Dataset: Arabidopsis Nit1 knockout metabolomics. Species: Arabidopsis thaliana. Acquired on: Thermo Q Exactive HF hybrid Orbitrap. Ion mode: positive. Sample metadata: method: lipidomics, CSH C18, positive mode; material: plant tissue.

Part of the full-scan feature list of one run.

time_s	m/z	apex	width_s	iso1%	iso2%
304	214.1016	1.2e6	3	-	-
304	965.6188	1.2e6	5	-	-
304	216.0950	8.7e5	10	-	-
304	444.4204	7.0e5	3	-	-
304	757.5568	5.1e5	4	-	-
304	171.1494	5.0e5	6	-	-
304	779.5690	4.8e5	5	-	-
304	689.4950	4.7e5	4	-	-
304	840.6125	4.5e5	3	-	-
305	141.0005	3.9e6	39	4	-
305	925.5330	3.0e6	3	84	39
305	903.5643	1.9e6	3	65	23
305	214.0778	1.1e6	9	-	-
305	615.2455	9.3e5	3	-	-
305	156.1133	7.3e5	7	-	-
305	905.5068	6.7e5	2	-	-
305	324.2172	2.2e6	4	23	-
305	301.1412	8.3e5	4	-	-
305	436.3425	5.6e5	3	-	-
305	907.5183	5.5e5	2	78	-
306	824.6260	1.8e6	4	55	16
306	817.5232	1.1e6	4	55	30
306	966.6217	8.8e5	4	-	-
306	823.6046	8.7e5	4	-	-
306	187.0577	5.8e5	3	-	-
306	242.1210	5.6e5	4	-	-
306	395.3677	5.0e5	3	-	-
306	838.6429	4.9e5	2	-	-
306	478.3895	4.7e5	5	-	-
306	744.5546	3.5e6	3	51	-
306	739.5095	1.8e6	4	23	-
306	586.4388	1.0e6	3	41	-
306	366.2644	1.0e6	7	-	-
306	872.6392	9.9e5	3	43	-
307	924.2700	1.1e6	3	84	81
308	179.3782	3.7e6	3	-	-
308	413.8018	9.3e5	6	63	-
308	179.6290	8.6e5	3	-	-
308	803.6289	8.5e5	3	-	-
308	922.6440	7.7e5	3	51	-
308	716.1770	7.5e5	3	-	-
308	700.2349	5.2e5	2	-	-
308	179.6337	5.0e5	3	-	-
309	738.5050	3.6e6	5	-	-
309	554.5151	3.2e6	2	46	-
309	196.3995	2.6e6	4	-	-
309	179.3832	2.5e6	3	-	-
309	717.4519	2.1e6	3	-	-
309	827.5993	6.9e5	2	-	-
309	196.3936	4.1e6	4	-	-
309	184.0736	1.3e6	4	-	-
310	784.1894	4.6e5	3	-	-
310	214.1018	1.1e6	9	-	-
310	896.5241	4.6e5	3	-	-
311	160.0759	9.2e5	3	-	-
311	350.2547	7.3e5	61	-	-
311	806.5677	4.1e6	3	50	15
311	840.5872	3.7e6	3	52	17
311	601.5190	1.3e6	3	28	-
311	895.5221	5.7e5	4	-	-
312	619.5302	4.0e6	3	44	10
312	556.5308	3.6e6	2	42	-
312	764.5226	1.8e6	2	39	-
312	341.3055	1.2e6	2	-	-
312	756.5543	1.2e6	2	42	-
312	895.6256	7.3e5	1	-	-
312	643.5305	7.2e5	2	56	-
312	185.6313	6.8e5	2	-	-
312	813.6116	6.7e5	2	-	-
312	801.5497	6.4e5	2	41	-
312	774.5933	6.3e5	3	-	-
312	209.0811	5.8e5	2	-	-
312	868.6447	4.7e5	2	-	-
312	185.6364	4.4e5	2	-	-
312	392.2881	2.4e6	25	13	-
312	827.5646	2.0e6	2	50	-
312	714.5078	1.7e6	3	-	-
312	432.3892	1.3e6	4	-	-
312	986.6791	1.1e6	4	85	-
312	206.0896	9.0e5	60	-	-
312	165.0913	8.5e5	2	-	-
312	894.6212	7.2e5	3	-	-
312	892.6513	6.3e5	3	-	-
312	816.6501	6.1e5	7	78	-
312	247.1668	5.6e5	14	-	-
312	580.4947	5.4e5	2	-	-
312	478.3897	5.3e5	2	-	-
312	789.5475	4.6e5	2	-	-
312	689.4963	4.6e5	2	-	-
313	392.7784	1.2e6	3	-	-
313	991.6340	4.9e5	3	70	-
313	778.5956	5.0e5	5	-	-
314	749.5341	2.8e6	5	46	-
314	214.1005	1.0e6	8	-	-
314	551.4252	5.0e5	2	-	-
314	475.3785	4.4e5	3	26	-
314	850.6542	4.4e5	3	-	-
315	226.8766	2.2e6	6	38	-
315	227.1271	1.5e6	6	15	-
315	226.8838	1.4e6	6	-	-
315	836.6372	1.2e6	2	53	-
315	1009.6492	5.1e5	4	51	-
315	1008.6460	4.8e5	3	-	-
316	413.8017	4.4e5	4	62	-
316	906.5162	3.8e6	4	-	-
316	994.6287	1.6e6	5	82	39
316	227.3844	4.9e5	5	-	-
317	771.5163	3.2e6	2	46	-
317	826.5962	1.8e6	4	44	17
317	907.4168	1.1e6	6	-	-
317	227.1344	1.0e6	6	-	-
317	921.5031	7.8e5	2	-	-
317	792.5624	7.2e5	2	52	-
317	965.6164	6.1e5	2	-	-
317	690.5081	4.2e6	5	38	-
317	948.6625	3.8e6	2	52	17
317	953.5307	3.1e6	3	85	46
317	704.5235	2.7e6	3	47	-
317	606.5100	2.3e6	4	-	-
317	714.5076	2.1e6	5	42	-
317	236.1679	2.0e6	16	14	-
317	575.5045	1.7e6	2	39	-
317	484.4519	1.6e6	3	29	-
317	695.4647	1.6e6	3	37	-
317	814.5597	1.5e6	3	-	-
317	580.4942	1.5e6	3	28	-
317	712.4932	1.3e6	5	38	-
317	765.6175	1.2e6	3	43	11
317	794.5684	1.2e6	2	-	-
317	688.4918	1.0e6	9	55	-
317	673.4819	1.0e6	2	55	-
317	747.6082	9.7e5	2	46	-
317	800.6552	9.4e5	4	70	-
317	922.5051	7.9e5	2	50	-
317	769.4899	7.3e5	2	-	-
317	671.4658	6.8e5	2	-	-
317	193.1430	6.5e5	2	-	-
317	699.4973	6.0e5	2	-	-
317	719.4645	5.6e5	2	-	-
317	603.5348	5.0e5	3	-	-
317	573.4884	5.0e5	2	-	-
317	797.5207	4.9e5	2	-	-
318	160.0230	8.2e5	4	-	-
318	697.4819	7.1e5	2	19	-
318	721.4793	5.2e5	4	-	-
318	744.6005	5.2e5	2	-	-
318	214.1017	1.3e6	18	-	-
318	160.0759	4.5e5	4	-	-
319	219.0478	9.1e5	13	-	-
319	905.5804	2.5e6	3	85	-
319	680.5990	2.4e6	5	44	14
319	887.5669	2.2e6	4	62	17
319	746.5756	2.0e6	9	42	-
319	756.5538	1.8e6	4	57	-
319	185.6313	1.4e6	3	-	-
319	888.6317	1.1e6	2	48	-
319	185.6366	9.4e5	3	-	-
319	601.5192	9.2e5	3	39	-
319	607.5130	8.1e5	4	-	-
319	185.8821	6.6e5	2	-	-
319	820.5843	4.8e5	4	57	-
319	866.5897	4.4e5	2	47	-
320	889.5124	3.2e6	3	71	35
320	324.2173	2.5e6	11	22	-
320	301.1412	1.9e6	9	-	-
320	752.5376	1.0e6	6	-	-
320	304.2105	4.8e5	9	-	-
320	188.0550	4.9e5	12	-	-
321	789.5499	3.5e6	4	51	14
321	786.5047	6.0e5	4	35	-
321	786.6012	3.7e6	3	46	9
321	445.3682	1.7e6	4	30	-
321	406.7940	1.5e6	3	49	-
321	812.5809	1.5e6	3	53	-
321	436.3426	6.8e5	9	-	-
321	478.3901	6.4e5	7	-	-
321	692.5207	5.6e5	9	-	-
321	551.4261	5.2e5	4	-	-
321	413.2666	4.6e5	8	-	-
323	484.4519	1.4e6	3	33	-
323	751.5340	2.2e6	6	-	-
323	815.5654	1.6e6	4	51	-
323	551.5044	1.3e6	4	50	-
323	214.0803	1.3e6	11	-	-
323	512.4834	5.1e5	3	42	-
323	567.4206	1.0e6	3	42	-
324	611.5559	4.3e6	4	51	12
324	664.6037	1.1e6	3	50	15
324	423.3989	9.0e5	3	39	-
324	669.5597	7.7e5	3	46	-
324	692.6368	7.3e5	3	33	-
324	441.4095	5.0e5	3	34	-
324	723.5212	4.6e5	3	40	-
324	629.5665	3.0e6	3	50	12
324	660.5582	2.2e6	3	46	-
324	522.5979	2.1e6	3	36	8
324	810.6085	2.0e6	3	45	-
324	615.4990	1.5e6	3	41	-
324	538.5202	1.2e6	2	33	-
324	745.5932	8.8e5	9	-	-
